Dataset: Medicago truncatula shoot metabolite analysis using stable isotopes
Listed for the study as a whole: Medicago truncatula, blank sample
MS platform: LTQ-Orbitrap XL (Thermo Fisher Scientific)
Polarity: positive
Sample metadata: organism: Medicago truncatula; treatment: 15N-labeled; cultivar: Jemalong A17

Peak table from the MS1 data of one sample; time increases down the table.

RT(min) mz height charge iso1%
6.36 539.142 5.6e5 - -
6.36 537.148 5.4e5 - -
6.36 538.145 5.3e5 - -
6.36 355.111 4.3e5 - -
6.36 541.136 4.0e5 1 12
6.36 718.188 3.7e5 - -
6.36 717.191 3.4e5 - -
6.36 716.194 3.4e5 - -
6.36 536.151 3.2e5 - -
6.36 719.184 2.8e5 - -
6.36 311.110 2.7e5 1 9
6.36 720.181 2.3e5 1 45
6.36 535.154 2.2e5 - -
6.36 354.114 2.1e5 - -
6.36 714.200 1.4e5 - -
6.36 897.234 1.2e5 - -
6.36 163.073 1.2e5 - -
6.36 898.231 1.2e5 - -
6.36 896.237 1.1e5 - -
6.36 353.117 1.1e5 - -
6.39 202.082 5.0e5 - -
6.39 205.074 3.6e5 - -
6.39 203.079 2.4e5 - -
6.39 715.197 2.3e5 - -
6.39 181.045 2.0e5 - -
6.39 382.125 1.3e5 - -
6.39 181.043 1.2e5 - -
6.39 226.108 1.1e5 - -
6.39 383.122 1.1e5 - -
6.39 204.077 1.1e5 - -
6.39 713.203 1.1e5 - -
6.42 123.066 6.5e5 - -
6.42 313.104 5.9e5 1 10
6.42 195.088 5.3e5 - -
6.42 383.075 3.6e5 - -
6.44 203.032 7.8e5 1 6
6.44 192.100 6.9e5 - -
6.44 118.086 5.7e5 1 10
6.44 217.012 4.4e5 - -
6.44 202.035 4.0e5 - -
6.44 193.097 4.0e5 1 7
6.44 191.103 3.9e5 - -
6.44 215.018 3.1e5 - -
6.44 216.015 3.0e5 1 9
6.44 201.038 2.1e5 - -
6.44 380.084 1.9e5 - -
6.44 379.087 1.6e5 - -
6.44 180.059 1.6e5 - -
6.44 183.045 1.4e5 - -
6.44 199.044 1.4e5 - -
6.44 431.084 1.4e5 - -
6.44 200.041 1.3e5 - -
6.44 122.071 1.2e5 - -
6.44 430.087 1.2e5 - -
6.47 124.063 7.0e5 - -
6.47 125.060 6.6e5 - -
6.47 122.069 5.1e5 - -
6.47 121.072 3.7e5 - -
6.47 181.058 2.3e5 - -
6.47 100.990 1.5e5 - -
6.49 207.139 4.9e5 1 11
6.49 203.150 3.1e5 - -
6.49 206.142 2.0e5 - -
6.52 241.087 2.7e5 - -
6.52 221.105 2.1e5 - -
6.52 173.011 1.2e5 - -
6.54 117.067 2.2e5 - -
6.54 545.149 1.2e5 - -
6.57 819.288 6.1e5 1 32
6.57 519.179 5.6e5 - -
6.57 520.176 5.4e5 - -
6.57 544.199 4.3e5 - -
6.57 475.178 4.3e5 - -
6.57 864.286 4.1e5 - -
6.57 863.289 2.1e5 - -
6.57 545.196 1.7e5 1 49
6.57 862.292 1.5e5 - -
6.57 861.296 1.4e5 - -
6.57 818.291 1.4e5 - -
6.57 167.050 1.2e5 - -
6.60 523.187 7.1e5 1 17
6.60 325.093 5.4e5 - -
6.60 163.060 5.2e5 - -
6.60 289.092 5.0e5 1 12
6.60 145.050 4.5e5 - -
6.60 161.046 4.4e5 - -
6.60 342.106 4.4e5 - -
6.60 251.076 4.4e5 - -
6.60 505.177 4.1e5 1 18
6.60 491.175 3.7e5 1 19
6.60 1049.340 3.6e5 1 39
6.60 118.040 3.4e5 - -
6.60 505.157 3.3e5 - -
6.60 1189.390 3.2e5 - -
6.60 127.039 3.2e5 - -
6.60 783.218 2.9e5 1 25
6.60 1065.314 2.8e5 1 51
6.60 361.135 2.7e5 - -
6.60 207.082 2.7e5 - -
6.60 243.097 2.6e5 - -
6.60 145.063 2.6e5 - -
6.60 159.051 2.5e5 - -
6.60 286.114 2.4e5 - -
6.60 324.096 2.2e5 - -
6.60 515.173 2.2e5 - -
6.60 160.049 2.0e5 - -
6.60 533.156 1.8e5 - -
6.60 173.056 1.8e5 - -
6.60 1161.406 1.8e5 1 40
6.60 259.082 1.7e5 - -
6.60 441.101 1.6e5 - -
6.60 516.170 1.6e5 - -
6.60 341.109 1.5e5 - -
6.60 847.273 1.4e5 - -
6.60 241.103 1.3e5 - -
6.60 206.085 1.3e5 - -
6.60 405.151 1.3e5 - -
6.60 517.167 1.3e5 - -
6.60 269.087 1.3e5 - -
6.60 242.100 1.3e5 - -
6.60 703.260 1.2e5 - -
6.60 730.299 1.2e5 - -
6.63 458.188 3.3e5 - -
6.63 547.190 3.0e5 1 16
6.63 117.044 2.6e5 - -
6.63 576.226 2.2e5 1 44
6.63 419.153 1.5e5 - -
6.63 279.048 1.5e5 - -
6.63 886.316 1.2e5 1 48
6.63 144.066 1.1e5 - -
6.66 161.094 4.8e5 1 11
6.66 504.206 3.8e5 - -
6.66 160.097 3.4e5 - -
6.66 163.073 2.6e5 - -
6.66 505.190 2.6e5 - -
6.66 477.195 2.4e5 - -
6.66 362.097 2.3e5 - -
6.66 503.209 1.9e5 - -
6.66 170.056 1.8e5 - -
6.66 579.217 1.7e5 - -
6.66 281.082 1.6e5 - -
6.66 504.193 1.6e5 - -
6.66 162.076 1.6e5 - -
6.66 382.146 1.5e5 - -
6.66 239.089 1.5e5 - -
6.66 113.133 1.4e5 - -
6.66 173.047 1.3e5 - -
6.66 385.137 1.1e5 - -
6.68 161.092 7.2e5 1 7
6.68 134.081 6.4e5 - -
6.68 649.217 4.3e5 - -
6.68 644.262 3.5e5 1 21
6.68 569.230 3.1e5 - -
6.68 105.055 2.5e5 - -
6.68 665.191 2.4e5 1 25
6.68 303.142 2.4e5 - -
6.68 627.235 1.8e5 - -
6.68 447.172 1.6e5 - -
6.68 465.182 1.4e5 - -
6.71 330.176 2.3e5 - -
6.71 465.162 1.9e5 - -
6.71 418.169 1.8e5 - -
6.71 672.257 1.6e5 - -
6.71 417.172 1.2e5 - -
6.74 223.095 6.3e5 - -
6.74 139.052 5.8e5 - -
6.74 205.119 5.0e5 - -
6.74 207.113 3.6e5 - -
6.74 222.098 3.0e5 - -
6.74 205.084 2.8e5 - -
6.74 270.119 1.9e5 - -
6.74 187.108 1.6e5 - -
6.74 204.087 1.2e5 - -
6.74 147.065 1.2e5 - -
6.74 295.103 1.1e5 - -
6.74 189.102 1.1e5 - -
6.77 449.177 6.7e5 1 13
6.77 139.058 6.5e5 - -
6.77 195.088 4.7e5 1 9
6.77 144.079 2.5e5 - -
6.77 203.032 1.9e5 - -
6.77 679.228 1.6e5 - -
6.77 448.180 1.5e5 - -
6.77 495.172 1.4e5 - -
6.77 360.187 1.2e5 - -
6.80 179.107 4.6e5 - -
6.80 219.006 2.5e5 - -
6.80 223.077 1.4e5 - -
6.80 173.011 1.3e5 - -
6.83 138.059 7.1e5 1 9
6.83 138.061 3.8e5 1 17
6.83 337.058 2.2e5 - -
6.83 336.061 2.2e5 - -
6.83 241.087 2.0e5 - -
6.83 177.089 1.6e5 - -
6.83 157.037 1.2e5 - -
6.85 412.151 7.4e5 - -
6.85 138.051 7.3e5 - -
6.85 138.058 7.0e5 1 9
6.85 110.060 5.2e5 - -
6.85 176.011 5.1e5 - -
6.85 138.063 3.9e5 - -
6.85 138.047 3.3e5 - -
6.85 138.050 3.3e5 - -
6.85 138.049 2.8e5 - -
6.85 297.085 2.3e5 - -
6.85 138.046 2.0e5 - -
6.85 138.074 1.7e5 - -
6.85 189.040 1.7e5 - -
6.85 138.034 1.4e5 - -
6.85 177.008 1.3e5 - -
6.85 138.033 1.3e5 - -
6.85 138.036 1.3e5 - -
6.85 138.065 1.3e5 - -
6.85 111.057 1.2e5 - -
6.85 138.039 1.2e5 - -
6.85 152.071 1.1e5 - -
6.88 160.037 3.4e5 - -
6.88 138.062 2.7e5 - -
6.88 138.068 2.2e5 - -
6.88 138.064 2.0e5 - -
6.88 138.042 2.0e5 - -
6.88 138.042 2.0e5 - -
6.88 138.044 1.9e5 - -
6.88 138.067 1.8e5 - -
6.88 138.072 1.6e5 - -
6.88 138.069 1.5e5 - -
6.88 138.040 1.3e5 - -
6.88 138.077 1.2e5 - -
6.88 167.092 1.2e5 - -
6.90 131.083 4.0e5 - -
6.90 309.040 1.8e5 - -
6.93 118.086 6.4e5 - -
6.93 163.110 3.3e5 - -
6.93 219.100 2.4e5 - -
6.93 162.113 1.6e5 - -
6.96 130.086 7.3e5 - -
6.96 351.069 4.1e5 1 15
6.96 335.095 3.5e5 1 11
6.96 224.077 3.4e5 - -
6.96 447.161 3.2e5 1 15
6.96 221.077 2.5e5 - -
6.96 317.116 1.4e5 - -
6.96 222.074 1.4e5 - -
6.96 125.986 1.3e5 - -
6.96 265.082 1.3e5 - -
6.98 191.066 6.2e5 1 6
6.98 225.056 6.0e5 1 9
6.98 224.059 1.7e5 - -
6.98 471.097 1.3e5 - -
7.01 207.050 7.7e5 1 10
7.01 239.035 6.9e5 1 8
7.01 198.087 6.5e5 - -
7.01 238.038 3.2e5 - -
7.01 199.085 3.1e5 - -
7.01 201.079 2.6e5 - -
7.01 205.093 1.8e5 - -
7.01 270.119 1.4e5 - -
7.03 457.117 4.9e5 - -
7.03 473.082 3.3e5 - -
7.03 257.092 2.8e5 - -
7.03 272.088 2.7e5 - -
7.03 205.097 2.6e5 - -
7.03 345.130 1.6e5 - -
7.03 243.084 1.5e5 - -
7.03 256.095 1.4e5 - -
7.03 143.034 1.3e5 - -
7.03 237.045 1.3e5 - -
7.03 273.085 1.2e5 - -
7.03 112.076 1.1e5 - -
7.06 443.138 7.7e5 - -
7.06 129.055 5.3e5 - -
7.06 211.082 2.6e5 - -
7.06 256.139 2.5e5 - -
7.06 229.105 2.4e5 - -
7.06 200.044 1.7e5 - -
7.08 433.182 5.2e5 - -
7.08 245.060 4.3e5 2 18
7.08 445.100 4.1e5 - -
7.08 344.156 3.2e5 - -
7.08 489.113 2.7e5 - -
7.08 444.103 2.6e5 - -
7.08 275.071 2.4e5 - -
7.08 285.121 2.4e5 - -
7.08 170.034 2.2e5 - -
7.08 203.053 1.8e5 - -
7.08 286.119 1.6e5 - -
7.08 432.185 1.2e5 - -
7.08 479.177 1.1e5 - -
7.10 257.079 7.3e5 - -
7.10 101.060 6.7e5 - -
7.10 263.053 6.5e5 - -
7.10 295.103 6.0e5 - -
7.10 317.158 4.5e5 - -
7.10 207.113 4.2e5 - -
7.10 204.077 4.2e5 - -
7.10 211.077 4.1e5 - -
7.10 354.025 4.0e5 - -
7.10 449.187 3.6e5 - -
7.10 344.192 3.6e5 - -
7.10 119.070 3.6e5 - -
7.10 302.135 3.4e5 - -
7.10 243.121 3.2e5 - -
7.10 607.209 3.1e5 - -
7.10 670.099 3.1e5 1 53
7.10 247.084 3.0e5 - -
7.10 217.068 2.9e5 - -
7.10 291.130 2.9e5 - -
7.10 270.155 2.9e5 - -
7.10 351.062 2.6e5 - -
7.10 267.073 2.4e5 - -
7.10 220.058 2.4e5 - -
7.10 251.066 2.3e5 - -
7.10 219.061 2.2e5 - -
7.10 221.092 2.2e5 - -
7.10 475.197 2.0e5 - -
7.10 127.039 2.0e5 - -
7.10 624.235 1.9e5 - -
7.10 294.121 1.8e5 - -
7.10 359.101 1.8e5 - -
7.10 173.042 1.6e5 - -
7.10 461.187 1.5e5 - -
7.10 124.039 1.4e5 - -
7.10 210.080 1.4e5 - -
7.10 233.042 1.3e5 - -
7.10 204.087 1.3e5 - -
7.10 165.076 1.3e5 - -
7.13 662.215 7.9e5 1 16
7.13 269.123 7.5e5 - -
7.13 130.098 7.1e5 - -
7.13 289.189 6.9e5 - -
7.13 300.129 6.4e5 - -
7.13 133.050 6.3e5 - -
7.13 352.059 6.1e5 - -
7.13 503.209 6.0e5 - -
7.13 175.073 6.0e5 - -
7.13 405.129 5.7e5 - -
7.13 286.150 5.6e5 - -
7.13 353.156 4.6e5 - -
7.13 148.087 4.5e5 - -
7.13 217.130 4.2e5 - -
7.13 361.054 4.0e5 - -
7.13 265.092 4.0e5 - -
7.13 221.118 4.0e5 - -
7.13 197.048 3.9e5 - -
7.13 345.080 3.8e5 - -
7.13 212.113 3.3e5 - -
7.13 189.124 3.3e5 - -
7.13 105.055 3.1e5 - -
7.13 107.070 3.1e5 - -
7.13 335.095 3.1e5 - -
7.13 147.090 3.1e5 - -
7.13 341.121 3.0e5 - -
7.13 295.118 3.0e5 - -
7.13 181.066 2.8e5 - -
7.13 313.113 2.7e5 - -
7.13 504.206 2.7e5 - -
7.13 209.074 2.7e5 - -
7.13 220.121 2.5e5 - -
7.13 332.109 2.4e5 - -
7.13 354.153 2.2e5 - -
7.13 284.098 2.2e5 - -
7.13 357.139 2.2e5 - -
7.13 374.166 2.1e5 - -
7.13 176.069 2.1e5 - -
7.13 181.053 2.0e5 - -
7.13 112.087 2.0e5 - -
7.13 147.042 1.8e5 - -
7.13 175.060 1.8e5 - -
7.13 473.199 1.7e5 - -
7.13 190.121 1.7e5 - -
7.13 189.076 1.7e5 - -
7.13 669.102 1.7e5 - -
7.13 102.091 1.6e5 - -
7.13 305.084 1.6e5 - -
7.13 239.089 1.5e5 - -
7.13 135.078 1.5e5 - -
7.13 457.145 1.5e5 - -
7.13 148.072 1.4e5 - -
7.13 223.077 1.4e5 - -
7.13 327.038 1.3e5 - -
7.13 667.170 1.3e5 - -
7.13 151.097 1.3e5 - -
7.13 200.139 1.3e5 - -
7.13 174.076 1.2e5 - -
7.13 331.137 1.2e5 - -
7.13 238.092 1.2e5 - -
7.15 276.184 5.5e5 - -
7.15 273.192 5.1e5 - -
7.15 310.075 4.7e5 - -
7.15 309.576 3.2e5 - -
7.15 249.072 2.4e5 - -
7.15 291.105 2.4e5 - -
7.15 349.116 2.3e5 - -
7.15 619.142 2.0e5 - -
7.15 290.184 1.9e5 - -
7.15 115.078 1.5e5 - -
7.15 618.145 1.5e5 - -
7.15 292.178 1.4e5 - -
7.15 274.189 1.3e5 - -
